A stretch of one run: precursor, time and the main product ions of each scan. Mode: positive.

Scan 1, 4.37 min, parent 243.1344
100.079 [9.0]; 114.957 [4.6]; 138.980 [5.1]; 160.989 [6.0]; 172.974 [5.8]; 185.142 [7.1]; 204.054 [6.2]; 205.069 [7.1]; 209.141 [6.0]; 214.044 [11.1]; 218.995 [5.3]; 222.052 [8.3]; 223.018 [5.3]; 243.134 [100.0]

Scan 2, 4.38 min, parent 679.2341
229.916 [2.3]; 299.157 [2.9]; 336.123 [6.5]; 337.104 [46.1]; 338.102 [16.6]; 339.119 [2.1]; 357.987 [2.6]; 365.136 [100.0]; 366.079 [2.7]; 366.144 [24.3]; 367.137 [3.5]; 450.068 [2.8]; 530.028 [2.0]; 594.826 [2.8]

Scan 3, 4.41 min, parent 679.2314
337.104 [39.9]; 338.107 [12.2]; 339.108 [3.5]; 339.306 [2.0]; 363.190 [2.0]; 365.134 [100.0]; 366.141 [14.2]; 367.142 [4.1]; 446.391 [2.1]; 474.310 [2.2]; 658.018 [2.1]; 675.090 [2.5]

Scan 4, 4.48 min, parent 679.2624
304.918 [2.0]; 309.016 [2.0]; 337.103 [37.1]; 338.106 [8.7]; 339.106 [4.3]; 363.120 [2.8]; 365.136 [100.0]; 366.139 [25.1]; 367.142 [4.4]; 372.088 [2.1]; 502.197 [2.4]; 536.027 [2.0]

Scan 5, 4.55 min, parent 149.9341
105.027 [100.0]; 112.985 [55.1]; 132.098 [34.7]

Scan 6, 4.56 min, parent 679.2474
337.104 [51.2]; 338.108 [15.5]; 365.137 [100.0]; 366.140 [25.7]; 367.151 [2.3]; 373.098 [2.1]

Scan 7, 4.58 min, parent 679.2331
337.105 [40.9]; 338.106 [11.8]; 365.135 [100.0]; 366.136 [22.2]; 367.138 [3.3]; 666.582 [2.1]

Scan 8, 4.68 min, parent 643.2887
222.932 [4.3]; 232.033 [6.7]; 277.111 [4.7]; 306.997 [5.6]; 365.135 [100.0]; 365.190 [5.0]; 366.131 [7.8]; 366.160 [5.0]; 367.148 [4.7]; 373.160 [4.7]; 494.995 [6.0]; 569.973 [5.6]; 600.113 [7.5]; 641.044 [6.7]

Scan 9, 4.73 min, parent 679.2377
305.103 [2.3]; 337.104 [82.6]; 338.107 [13.2]; 365.050 [2.4]; 365.135 [100.0]; 366.137 [39.3]; 367.155 [4.4]; 493.040 [2.7]; 513.156 [2.9]; 549.072 [2.2]; 556.895 [2.6]; 568.174 [2.2]; 593.919 [3.2]; 600.869 [2.7]

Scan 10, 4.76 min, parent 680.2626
337.105 [41.0]; 338.107 [10.8]; 339.124 [2.2]; 365.134 [100.0]; 365.802 [2.2]; 366.139 [21.7]; 367.143 [4.4]; 451.014 [2.3]; 564.552 [2.4]

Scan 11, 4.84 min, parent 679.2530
232.049 [2.3]; 243.103 [3.2]; 293.039 [2.2]; 324.094 [2.3]; 337.102 [81.3]; 338.108 [8.7]; 365.136 [100.0]; 366.139 [33.3]; 367.137 [4.2]; 609.039 [2.7]; 615.937 [2.6]

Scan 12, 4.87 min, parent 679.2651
243.098 [3.4]; 337.106 [41.5]; 338.109 [14.6]; 365.049 [2.6]; 365.134 [100.0]; 366.141 [19.9]; 367.138 [7.8]; 470.043 [2.1]; 557.122 [2.3]

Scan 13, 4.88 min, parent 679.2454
337.101 [55.7]; 338.108 [8.2]; 339.106 [2.5]; 365.136 [100.0]; 366.137 [22.9]; 367.135 [4.7]; 406.163 [2.4]; 441.942 [2.3]; 529.028 [2.3]

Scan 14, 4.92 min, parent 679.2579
337.103 [46.1]; 338.107 [8.9]; 353.284 [2.1]; 365.135 [100.0]; 366.138 [17.8]; 367.146 [4.3]

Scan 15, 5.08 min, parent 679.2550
337.103 [56.1]; 338.108 [16.0]; 365.039 [2.0]; 365.133 [100.0]; 366.139 [16.5]; 367.145 [3.8]

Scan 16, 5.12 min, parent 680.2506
337.104 [58.7]; 338.106 [7.6]; 365.135 [100.0]; 366.139 [22.3]; 367.135 [4.0]

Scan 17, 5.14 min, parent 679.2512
337.105 [58.6]; 338.106 [10.6]; 339.099 [2.2]; 365.136 [100.0]; 366.139 [24.6]; 367.138 [2.1]; 368.148 [2.7]

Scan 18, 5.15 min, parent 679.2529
337.104 [44.1]; 338.110 [10.8]; 365.135 [100.0]; 366.138 [24.6]; 367.138 [3.1]

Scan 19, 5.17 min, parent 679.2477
337.105 [52.6]; 338.108 [7.5]; 339.109 [4.7]; 365.137 [100.0]; 366.136 [29.6]; 367.143 [2.3]

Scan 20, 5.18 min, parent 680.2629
337.104 [43.2]; 338.108 [6.1]; 365.136 [100.0]; 366.136 [23.1]; 367.143 [3.3]

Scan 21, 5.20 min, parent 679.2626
337.103 [54.5]; 338.104 [8.1]; 365.136 [100.0]; 366.087 [2.5]; 366.138 [24.4]; 367.133 [3.4]

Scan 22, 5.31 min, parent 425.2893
149.057 [6.3]; 180.986 [8.9]; 202.041 [5.1]; 265.252 [10.9]; 267.018 [4.3]; 283.279 [5.3]; 296.034 [6.6]; 311.097 [5.8]; 365.134 [22.5]; 409.102 [5.6]; 423.168 [5.6]; 423.297 [11.9]; 423.354 [5.1]; 425.286 [100.0]

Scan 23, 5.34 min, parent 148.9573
105.030 [100.0]; 148.960 [60.0]

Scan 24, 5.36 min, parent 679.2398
337.104 [54.4]; 337.146 [2.7]; 338.108 [12.4]; 365.135 [100.0]; 366.136 [22.4]; 367.137 [5.0]

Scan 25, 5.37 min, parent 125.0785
83.054 [30.8]; 125.076 [100.0]

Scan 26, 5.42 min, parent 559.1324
223.064 [4.6]; 225.062 [1.6]; 248.928 [1.4]; 286.003 [1.2]; 299.061 [1.1]; 302.050 [2.2]; 355.058 [2.0]; 357.064 [3.0]; 358.070 [1.6]; 372.071 [1.1]; 373.099 [3.6]; 374.081 [2.5]; 412.183 [1.4]; 559.130 [100.0]

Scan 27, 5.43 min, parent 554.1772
223.062 [100.0]; 224.066 [21.4]; 226.041 [23.6]; 281.051 [25.5]; 297.083 [26.4]; 299.064 [45.6]; 355.069 [81.7]; 356.072 [30.5]; 357.069 [25.8]; 371.103 [98.1]; 372.107 [41.2]; 373.097 [62.0]; 550.629 [24.8]; 551.633 [60.4]

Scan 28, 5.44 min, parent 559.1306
223.059 [2.2]; 285.043 [2.4]; 296.898 [2.2]; 298.085 [2.7]; 337.102 [3.7]; 355.082 [2.1]; 356.075 [2.0]; 357.057 [2.8]; 358.057 [2.1]; 371.105 [5.0]; 372.104 [3.6]; 373.101 [6.6]; 374.099 [5.4]; 559.130 [100.0]

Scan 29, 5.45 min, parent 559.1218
223.061 [54.0]; 225.063 [32.0]; 286.992 [36.0]; 291.162 [64.0]; 301.068 [58.0]; 336.875 [34.0]; 337.107 [100.0]; 365.139 [34.0]; 371.098 [38.0]; 417.029 [36.0]; 481.120 [40.0]; 498.230 [40.0]; 503.288 [34.0]; 518.996 [40.0]

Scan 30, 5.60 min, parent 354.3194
75.008 [15.1]; 95.007 [10.2]; 117.067 [19.3]; 135.081 [7.2]; 253.296 [10.8]; 266.921 [7.5]; 271.974 [7.2]; 310.321 [7.9]; 313.290 [17.7]; 314.296 [20.7]; 331.302 [100.0]; 332.303 [42.9]; 333.300 [15.1]; 354.316 [58.7]

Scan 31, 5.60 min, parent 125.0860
83.052 [47.4]; 84.938 [54.2]; 115.960 [100.0]; 116.961 [39.0]

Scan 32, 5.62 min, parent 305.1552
162.903 [6.9]; 167.012 [8.2]; 225.181 [5.4]; 246.987 [5.4]; 247.004 [6.0]; 263.836 [6.3]; 273.075 [8.2]; 280.885 [5.1]; 303.079 [6.6]; 303.146 [5.1]; 303.194 [5.7]; 303.245 [6.6]; 305.160 [100.0]

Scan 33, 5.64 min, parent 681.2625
337.103 [42.6]; 338.108 [9.5]; 365.135 [100.0]; 366.138 [18.8]; 367.142 [5.0]

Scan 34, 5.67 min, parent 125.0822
115.957 [27.7]; 125.082 [100.0]

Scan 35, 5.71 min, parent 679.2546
337.105 [49.0]; 338.107 [11.5]; 339.121 [2.2]; 365.136 [100.0]; 366.139 [31.9]; 367.145 [2.8]

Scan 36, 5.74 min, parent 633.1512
137.102 [2.5]; 223.058 [2.8]; 225.040 [3.0]; 225.058 [4.1]; 285.010 [3.1]; 337.110 [6.0]; 355.076 [3.2]; 357.074 [5.3]; 371.101 [4.9]; 372.098 [4.5]; 373.096 [8.2]; 374.103 [2.7]; 447.115 [2.6]; 633.149 [100.0]

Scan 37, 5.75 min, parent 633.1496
224.055 [3.5]; 285.017 [4.5]; 337.127 [3.5]; 355.069 [3.5]; 356.070 [4.0]; 357.065 [7.2]; 358.062 [6.1]; 371.108 [7.6]; 372.098 [3.6]; 373.097 [12.0]; 374.101 [6.4]; 374.790 [3.7]; 436.294 [3.5]; 633.148 [100.0]

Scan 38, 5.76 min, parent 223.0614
105.027 [42.2]; 137.964 [53.3]; 153.954 [77.8]; 155.973 [51.1]; 166.126 [51.1]; 181.143 [48.9]; 182.961 [71.1]; 189.127 [44.4]; 190.978 [60.0]; 191.003 [44.4]; 200.968 [55.6]; 200.986 [64.5]; 207.030 [100.0]

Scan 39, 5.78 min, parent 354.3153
76.997 [5.4]; 95.013 [10.0]; 111.054 [5.2]; 129.066 [5.8]; 147.081 [13.6]; 187.042 [5.2]; 245.217 [5.2]; 272.867 [5.0]; 313.290 [24.4]; 324.832 [7.4]; 331.302 [100.0]; 332.302 [13.0]; 349.318 [9.0]; 351.879 [6.0]

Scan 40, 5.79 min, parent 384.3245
113.095 [6.5]; 123.039 [6.5]; 144.085 [5.6]; 169.042 [7.9]; 213.033 [7.9]; 254.832 [5.9]; 260.242 [8.5]; 329.222 [7.6]; 338.331 [8.7]; 339.334 [6.2]; 349.357 [7.6]; 359.178 [6.5]; 377.208 [5.9]; 384.323 [100.0]

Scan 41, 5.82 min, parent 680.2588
337.104 [56.0]; 338.109 [11.4]; 339.106 [2.1]; 365.135 [100.0]; 366.140 [18.0]; 367.138 [4.5]; 368.149 [2.1]

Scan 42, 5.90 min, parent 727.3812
195.178 [6.2]; 293.139 [5.9]; 337.100 [100.0]; 338.106 [19.2]; 338.142 [6.9]; 339.110 [12.1]; 342.242 [5.7]; 365.132 [5.7]; 413.266 [13.5]; 502.319 [8.8]; 511.035 [8.5]; 564.614 [6.4]; 685.488 [6.9]; 724.279 [7.1]

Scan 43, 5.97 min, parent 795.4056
87.036 [6.8]; 101.086 [7.3]; 195.147 [8.5]; 233.178 [6.8]; 325.183 [7.3]; 337.106 [100.0]; 338.108 [33.7]; 408.250 [7.0]; 429.283 [6.8]; 481.284 [11.9]; 504.355 [7.3]; 583.373 [7.5]; 793.319 [8.5]; 793.556 [6.8]

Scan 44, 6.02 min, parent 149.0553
105.024 [12.9]; 149.056 [100.0]

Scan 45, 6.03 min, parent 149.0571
105.027 [5.6]; 123.970 [6.4]; 149.056 [100.0]

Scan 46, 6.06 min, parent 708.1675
137.104 [3.9]; 175.133 [4.7]; 301.055 [5.2]; 337.096 [3.9]; 356.070 [5.2]; 357.063 [4.5]; 365.135 [100.0]; 366.139 [31.2]; 367.165 [4.0]; 371.112 [3.6]; 372.092 [4.1]; 373.100 [5.5]; 374.096 [3.6]; 708.164 [36.5]

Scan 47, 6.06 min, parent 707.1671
224.063 [6.2]; 299.077 [7.2]; 337.102 [8.7]; 357.065 [6.7]; 360.032 [5.5]; 365.138 [72.7]; 366.137 [25.7]; 371.103 [4.8]; 372.098 [5.3]; 373.098 [8.3]; 374.078 [5.1]; 430.074 [4.8]; 431.083 [5.8]; 707.168 [100.0]

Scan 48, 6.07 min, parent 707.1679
299.063 [5.7]; 301.066 [4.8]; 355.062 [5.8]; 356.070 [6.3]; 357.071 [7.2]; 359.027 [4.6]; 365.135 [81.4]; 366.141 [15.4]; 371.100 [4.7]; 372.105 [6.3]; 373.101 [12.8]; 445.125 [6.7]; 446.122 [4.6]; 707.171 [100.0]

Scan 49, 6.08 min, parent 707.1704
109.073 [3.7]; 223.070 [3.7]; 299.080 [6.5]; 300.063 [3.9]; 337.103 [4.8]; 338.110 [5.3]; 358.074 [4.4]; 365.136 [100.0]; 366.142 [29.7]; 367.140 [4.6]; 373.101 [13.0]; 431.092 [6.5]; 446.116 [8.1]; 707.173 [54.9]

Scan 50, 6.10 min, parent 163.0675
105.028 [100.0]; 106.916 [19.0]; 121.955 [19.0]; 133.975 [19.0]; 143.953 [38.0]; 147.063 [27.0]; 151.973 [22.0]

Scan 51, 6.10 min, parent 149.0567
105.026 [12.8]; 121.070 [8.5]; 123.963 [9.1]; 131.078 [7.3]; 149.056 [100.0]

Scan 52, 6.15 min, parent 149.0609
105.027 [100.0]; 134.041 [45.9]

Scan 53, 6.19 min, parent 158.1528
96.040 [8.4]; 102.084 [8.4]; 113.016 [5.3]; 115.954 [11.7]; 117.956 [7.0]; 118.958 [5.3]; 133.969 [14.4]; 158.151 [100.0]

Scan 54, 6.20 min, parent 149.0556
105.029 [12.7]; 108.057 [5.6]; 116.968 [3.6]; 123.960 [2.9]; 133.925 [3.8]; 134.038 [4.2]; 149.057 [100.0]

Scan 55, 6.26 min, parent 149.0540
89.053 [6.4]; 105.027 [21.2]; 116.967 [8.9]; 121.022 [3.5]; 149.055 [100.0]

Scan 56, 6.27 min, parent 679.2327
337.104 [41.5]; 338.106 [11.4]; 339.105 [3.4]; 365.136 [100.0]; 366.139 [27.3]; 367.136 [2.3]

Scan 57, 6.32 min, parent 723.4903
375.038 [9.0]; 385.158 [11.3]; 439.204 [22.6]; 440.202 [17.7]; 495.268 [26.2]; 551.333 [59.4]; 552.329 [15.9]; 607.388 [74.8]; 608.394 [24.7]; 663.453 [100.0]; 664.455 [59.4]; 665.468 [15.9]; 685.435 [67.9]; 686.425 [17.7]

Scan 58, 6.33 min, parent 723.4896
383.140 [13.4]; 439.204 [16.3]; 495.266 [29.4]; 496.272 [7.1]; 497.267 [6.3]; 551.333 [30.2]; 552.336 [19.3]; 607.386 [51.4]; 608.393 [18.6]; 663.455 [100.0]; 664.458 [37.6]; 665.470 [10.4]; 685.434 [40.4]; 686.439 [14.7]

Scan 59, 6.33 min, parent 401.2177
117.956 [9.2]; 163.072 [14.3]; 187.021 [8.9]; 346.008 [10.2]; 352.680 [16.6]; 353.179 [24.8]; 353.679 [27.7]; 354.671 [9.6]; 355.169 [10.8]; 359.728 [11.5]; 368.034 [9.9]; 377.991 [11.1]; 399.307 [100.0]; 399.351 [14.0]

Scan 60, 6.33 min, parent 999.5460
173.075 [2.4]; 181.082 [2.9]; 219.162 [2.4]; 337.103 [100.0]; 338.104 [31.7]; 530.702 [3.2]; 551.332 [2.4]; 614.769 [3.3]; 685.431 [12.5]; 686.441 [11.3]; 687.438 [3.2]; 885.029 [2.6]; 969.076 [3.1]; 999.554 [3.3]

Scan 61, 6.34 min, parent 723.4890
383.145 [4.3]; 439.201 [5.7]; 495.267 [17.5]; 496.266 [5.7]; 551.328 [37.6]; 552.330 [11.1]; 607.391 [36.3]; 608.398 [26.2]; 609.394 [5.3]; 663.452 [100.0]; 664.461 [42.8]; 665.459 [10.8]; 685.436 [34.6]; 686.435 [9.2]

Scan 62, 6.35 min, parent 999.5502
217.101 [2.4]; 245.029 [2.6]; 337.102 [100.0]; 338.110 [15.0]; 350.263 [2.7]; 482.332 [2.5]; 506.001 [2.3]; 642.305 [2.7]; 685.435 [20.2]; 686.426 [7.6]; 687.455 [2.4]; 700.550 [2.5]; 806.685 [2.3]; 999.561 [3.0]

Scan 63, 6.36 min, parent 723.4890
383.140 [9.4]; 439.200 [9.9]; 495.268 [18.8]; 496.267 [6.4]; 551.331 [36.0]; 552.330 [13.0]; 607.391 [36.3]; 608.394 [20.5]; 609.402 [7.7]; 663.454 [100.0]; 664.457 [39.4]; 665.461 [12.7]; 685.440 [25.8]; 686.432 [8.7]

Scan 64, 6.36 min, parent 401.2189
117.954 [13.7]; 163.070 [21.2]; 264.041 [14.0]; 352.678 [77.1]; 353.671 [43.1]; 354.179 [37.7]; 358.000 [17.5]; 360.190 [14.0]; 367.990 [13.4]; 374.688 [10.6]; 377.998 [27.7]; 387.010 [23.3]; 390.220 [18.5]; 399.310 [100.0]

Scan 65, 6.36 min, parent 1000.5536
337.103 [100.0]; 338.107 [17.1]; 685.439 [15.3]; 686.438 [7.0]

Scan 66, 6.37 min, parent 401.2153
115.962 [11.1]; 117.955 [12.2]; 131.970 [14.2]; 163.068 [33.9]; 199.071 [19.7]; 278.073 [10.0]; 352.679 [55.6]; 353.179 [16.8]; 353.681 [33.1]; 377.995 [27.3]; 379.004 [14.0]; 387.001 [10.3]; 389.708 [14.8]; 399.308 [100.0]

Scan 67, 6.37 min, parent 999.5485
337.104 [100.0]; 338.108 [19.7]; 339.104 [3.2]; 339.131 [2.4]; 365.130 [2.9]; 685.436 [18.9]; 686.435 [9.3]; 687.435 [2.0]

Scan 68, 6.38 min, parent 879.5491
117.087 [13.4]; 138.093 [5.0]; 175.128 [6.5]; 217.104 [100.0]; 218.102 [6.8]; 233.172 [6.0]; 253.179 [5.0]; 337.102 [4.8]; 428.960 [5.7]; 547.051 [5.0]; 798.869 [4.6]; 822.571 [9.2]; 822.898 [6.2]; 823.951 [5.7]

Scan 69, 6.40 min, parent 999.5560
337.105 [100.0]; 338.111 [19.8]; 339.107 [3.7]; 685.433 [16.0]; 686.442 [8.2]

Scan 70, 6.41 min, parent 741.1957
167.053 [15.0]; 225.047 [19.9]; 239.096 [21.6]; 299.061 [100.0]; 300.063 [15.2]; 301.059 [20.7]; 355.065 [26.9]; 359.024 [35.5]; 415.031 [14.5]; 429.086 [63.0]; 430.090 [23.3]; 503.105 [52.1]; 504.113 [31.6]; 505.105 [17.7]

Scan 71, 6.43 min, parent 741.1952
225.040 [20.4]; 239.095 [47.2]; 281.050 [21.9]; 299.059 [100.0]; 300.061 [26.1]; 355.073 [21.6]; 356.070 [19.9]; 359.031 [38.5]; 415.031 [32.2]; 429.086 [63.7]; 430.092 [19.5]; 503.109 [91.3]; 504.107 [49.5]; 505.101 [22.4]

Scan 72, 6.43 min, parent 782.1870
125.078 [24.1]; 175.129 [37.4]; 297.084 [24.1]; 337.102 [38.4]; 357.066 [24.6]; 371.099 [41.9]; 372.094 [42.8]; 374.098 [31.0]; 663.429 [31.0]; 663.455 [29.6]; 743.197 [27.6]; 778.343 [24.1]; 779.225 [25.1]; 782.187 [100.0]

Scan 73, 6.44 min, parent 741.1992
149.039 [32.0]; 225.042 [31.7]; 239.092 [35.4]; 299.064 [99.1]; 300.060 [54.2]; 355.070 [51.8]; 359.031 [60.4]; 360.029 [24.7]; 415.035 [52.4]; 429.085 [72.9]; 430.092 [32.0]; 503.103 [100.0]; 504.111 [68.9]; 505.107 [31.1]

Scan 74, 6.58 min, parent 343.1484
91.049 [5.9]; 105.028 [17.5]; 106.031 [5.5]; 154.983 [5.2]; 163.071 [100.0]; 164.076 [17.7]; 198.047 [5.9]; 217.140 [5.9]; 243.008 [6.8]; 267.192 [5.5]; 267.220 [5.7]; 278.898 [6.3]; 319.113 [6.3]; 341.208 [6.5]

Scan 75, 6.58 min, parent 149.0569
81.025 [4.7]; 105.027 [7.2]; 122.074 [5.9]; 131.079 [3.2]; 149.056 [100.0]

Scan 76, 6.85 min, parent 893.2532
223.061 [24.2]; 239.095 [23.2]; 281.052 [34.6]; 285.009 [19.3]; 299.068 [35.3]; 355.069 [100.0]; 356.068 [49.7]; 357.072 [22.5]; 359.036 [42.2]; 371.099 [96.1]; 372.096 [28.4]; 429.094 [25.5]; 431.080 [36.3]; 445.117 [30.1]

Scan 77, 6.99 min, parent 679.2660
337.104 [45.8]; 338.109 [12.9]; 365.135 [100.0]; 366.137 [26.5]; 367.139 [2.5]

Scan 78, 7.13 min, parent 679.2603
337.104 [59.0]; 338.106 [15.8]; 365.135 [100.0]; 366.143 [32.2]; 367.152 [4.3]

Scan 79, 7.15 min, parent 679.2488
337.103 [50.3]; 338.106 [15.5]; 339.113 [2.2]; 365.135 [100.0]; 366.140 [30.7]; 367.141 [3.3]

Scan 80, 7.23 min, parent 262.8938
105.028 [2.5]; 150.953 [2.3]; 194.971 [2.0]; 216.892 [2.4]; 228.892 [2.3]; 230.891 [2.7]; 233.893 [7.1]; 235.887 [5.1]; 238.875 [2.9]; 243.887 [5.4]; 253.908 [3.0]; 261.129 [100.0]

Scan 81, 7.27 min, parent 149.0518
81.051 [51.0]; 82.062 [43.1]; 105.028 [41.2]; 108.054 [60.8]; 116.968 [100.0]

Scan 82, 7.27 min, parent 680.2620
337.103 [49.0]; 338.106 [8.0]; 365.136 [100.0]; 366.138 [19.6]; 367.135 [3.1]

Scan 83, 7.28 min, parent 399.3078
115.959 [16.5]; 135.965 [8.9]; 213.035 [10.2]; 333.205 [7.3]; 337.983 [6.9]; 356.184 [6.9]; 357.996 [11.6]; 368.004 [17.6]; 377.004 [7.1]; 377.998 [22.5]; 379.762 [8.2]; 397.187 [8.2]; 397.310 [8.7]; 399.309 [100.0]

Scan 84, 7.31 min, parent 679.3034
337.103 [33.9]; 338.106 [7.4]; 365.135 [100.0]; 366.139 [16.5]

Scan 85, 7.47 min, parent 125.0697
74.935 [4.8]; 83.057 [6.0]; 84.044 [23.4]; 84.072 [6.3]; 101.942 [6.8]; 102.950 [8.0]; 107.055 [7.4]; 109.086 [7.4]; 115.958 [100.0]; 116.967 [55.6]; 117.950 [7.1]; 117.965 [10.8]; 122.014 [15.1]

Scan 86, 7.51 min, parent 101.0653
79.996 [9.5]; 98.000 [8.3]; 101.065 [100.0]

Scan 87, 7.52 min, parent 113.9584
74.928 [2.6]; 80.988 [4.0]; 90.941 [47.8]; 92.940 [3.8]; 93.949 [1.1]; 99.000 [2.6]; 100.937 [9.9]; 102.005 [1.0]; 108.007 [4.7]; 108.953 [8.1]; 109.009 [2.2]; 111.963 [1.1]; 113.959 [100.0]

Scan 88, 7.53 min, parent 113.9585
74.939 [1.1]; 89.943 [1.5]; 89.995 [1.9]; 90.941 [54.5]; 90.996 [1.8]; 99.001 [2.7]; 100.001 [1.8]; 100.938 [20.5]; 101.004 [1.5]; 108.952 [9.8]; 109.007 [1.5]; 113.958 [100.0]

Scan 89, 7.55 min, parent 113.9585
89.945 [1.2]; 89.995 [1.6]; 90.941 [51.1]; 100.938 [13.6]; 101.937 [1.5]; 108.952 [12.9]; 113.959 [100.0]

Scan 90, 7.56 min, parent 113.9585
90.941 [54.0]; 100.937 [15.5]; 108.953 [6.8]; 113.958 [100.0]

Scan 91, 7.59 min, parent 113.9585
90.942 [52.8]; 100.938 [16.5]; 108.953 [8.4]; 113.959 [100.0]

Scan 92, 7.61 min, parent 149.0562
105.029 [33.7]; 106.032 [10.7]; 113.958 [4.4]; 131.925 [4.8]; 149.055 [100.0]

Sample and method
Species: Homo sapiens
Mass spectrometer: maXis
Run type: standard
Project: DrugMetabolism
Tags: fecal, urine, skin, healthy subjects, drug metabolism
